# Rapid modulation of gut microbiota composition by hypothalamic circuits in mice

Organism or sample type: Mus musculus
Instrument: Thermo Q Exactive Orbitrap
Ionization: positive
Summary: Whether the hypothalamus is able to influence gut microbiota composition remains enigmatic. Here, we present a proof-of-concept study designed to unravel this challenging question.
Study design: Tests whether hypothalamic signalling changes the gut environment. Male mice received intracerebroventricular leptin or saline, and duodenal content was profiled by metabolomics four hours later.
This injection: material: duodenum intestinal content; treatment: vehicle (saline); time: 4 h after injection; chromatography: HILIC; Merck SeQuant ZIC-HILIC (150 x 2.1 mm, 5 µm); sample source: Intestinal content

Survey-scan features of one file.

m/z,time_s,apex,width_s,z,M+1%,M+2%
348.3106,1146,6.5e4,199,-,-,-
181.0720,1146,4.9e4,80,-,-,-
190.1074,1146,4.5e4,45,-,-,-
143.1179,1146,3.1e4,39,-,-,-
168.1131,1146,2.9e4,132,-,-,-
639.5745,1149,4.8e4,389,-,-,-
156.1132,1149,4.5e4,26,-,-,-
295.2264,1149,4.3e4,167,-,-,-
223.9617,1149,3.8e4,190,-,-,-
376.3414,1149,3.4e4,144,-,-,-
140.1070,1149,3.4e4,592,-,-,-
150.0584,1152,1.3e6,48,-,-,-
133.1053,1152,6.1e5,122,1,6,-
109.0761,1152,1.3e5,19,-,-,-
132.1072,1152,6.5e4,32,-,-,-
132.0968,1152,5.4e4,90,-,-,-
227.9255,1152,4.6e4,167,-,-,-
190.9793,1152,4.0e4,16,-,-,-
181.8993,1152,3.3e4,71,-,-,-
83.0812,1155,8.9e4,29,-,-,-
228.1342,1155,3.5e4,148,-,-,-
126.0550,1158,7.4e5,64,-,-,-
83.0494,1158,4.2e4,87,-,-,-
132.0768,1162,5.2e5,13,-,-,-
117.1386,1162,5.9e4,26,-,-,-
114.0997,1162,4.7e4,29,-,-,-
204.1231,1162,4.3e4,84,-,-,-
126.1277,1165,3.5e4,119,-,-,-
188.1757,1168,1.2e6,19,1,9,-
83.0405,1171,1.1e5,29,-,-,-
161.1648,1175,7.8e4,16,-,-,-
83.0673,1175,3.4e4,51,-,-,-
167.9224,1175,3.1e4,116,-,-,-
192.9444,1178,1.8e5,177,-,-,-
635.5439,1178,7.8e4,315,-,-,-
114.0629,1187,1.7e5,71,-,-,-
150.1278,1187,3.6e4,170,-,-,-
198.0042,1187,3.0e4,119,-,-,-
214.2529,1187,2.8e4,64,-,-,-
144.9822,1191,1.3e6,45,-,-,-
131.1291,1191,3.8e5,16,-,-,-
61.0399,1191,3.3e5,451,-,-,-
634.5405,1191,1.8e5,553,-,-,-
165.9254,1191,8.7e4,183,-,-,-
611.5433,1191,5.2e4,212,-,-,-
199.9172,1191,3.5e4,174,-,-,-
134.0634,1191,3.5e4,290,-,-,-
154.0723,1191,2.9e4,55,-,-,-
154.0499,1191,2.9e4,26,-,-,-
230.9149,1191,2.9e4,49,-,-,-
130.1591,1194,9.4e5,180,-,-,-
83.0578,1194,3.5e5,87,-,-,-
269.1071,1194,8.5e4,209,-,-,-
396.3105,1194,5.4e4,277,-,-,-
124.0393,1194,4.4e4,498,-,-,-
155.9739,1194,3.6e4,347,-,-,-
658.5394,1194,3.3e4,389,-,-,-
143.1179,1194,3.2e4,299,-,-,-
174.1238,1194,3.2e4,45,-,-,-
132.0033,1194,2.9e4,36,-,-,-
131.1204,1194,2.8e4,145,-,-,-
148.9934,1197,3.0e5,199,-,-,-
112.0830,1197,2.3e5,16,-,-,-
112.0939,1197,4.5e4,13,-,-,-
146.0600,1197,2.9e4,48,-,-,-
128.1433,1197,2.7e4,26,-,-,-
79.9898,1200,5.5e5,84,-,-,-
113.0840,1200,4.9e5,16,-,-,-
134.0689,1200,2.9e5,16,-,-,-
136.0870,1200,2.8e5,16,-,-,-
95.0579,1200,7.5e4,26,-,-,-
215.0351,1200,5.3e4,16,-,-,-
188.1757,1204,4.5e5,16,1,10,-
103.1230,1207,3.6e5,16,-,-,-
150.0583,1220,8.1e5,13,-,-,-
141.1134,1220,5.0e5,51,-,-,-
181.9882,1220,2.4e5,19,-,-,-
196.0039,1220,5.6e4,19,-,-,-
115.0695,1223,9.6e5,35,-,-,-
76.0394,1223,8.2e5,35,-,-,-
159.1492,1223,1.7e5,19,-,-,-
268.9803,1223,7.7e4,87,-,-,-
209.0427,1223,3.4e4,39,-,-,-
183.9448,1223,3.1e4,48,-,-,-
663.5738,1223,2.9e4,161,-,-,-
208.1191,1223,2.8e4,80,-,-,-
142.0975,1226,2.8e5,19,-,-,-
122.5471,1226,1.0e5,39,-,-,-
186.0186,1226,1.0e5,51,-,-,-
114.0344,1226,5.1e4,35,-,-,-
203.0087,1226,4.1e4,61,-,-,-
139.0947,1226,3.0e4,71,-,-,-
95.0635,1226,2.9e4,100,-,-,-
312.9426,1229,6.5e4,48,-,-,-
207.9893,1229,4.5e4,64,-,-,-
200.0230,1229,3.3e4,26,-,-,-
208.0393,1233,4.1e5,48,-,-,-
83.0809,1233,1.2e5,26,-,-,-
227.0338,1233,1.1e5,39,-,-,-
186.0073,1233,7.9e4,39,-,-,-
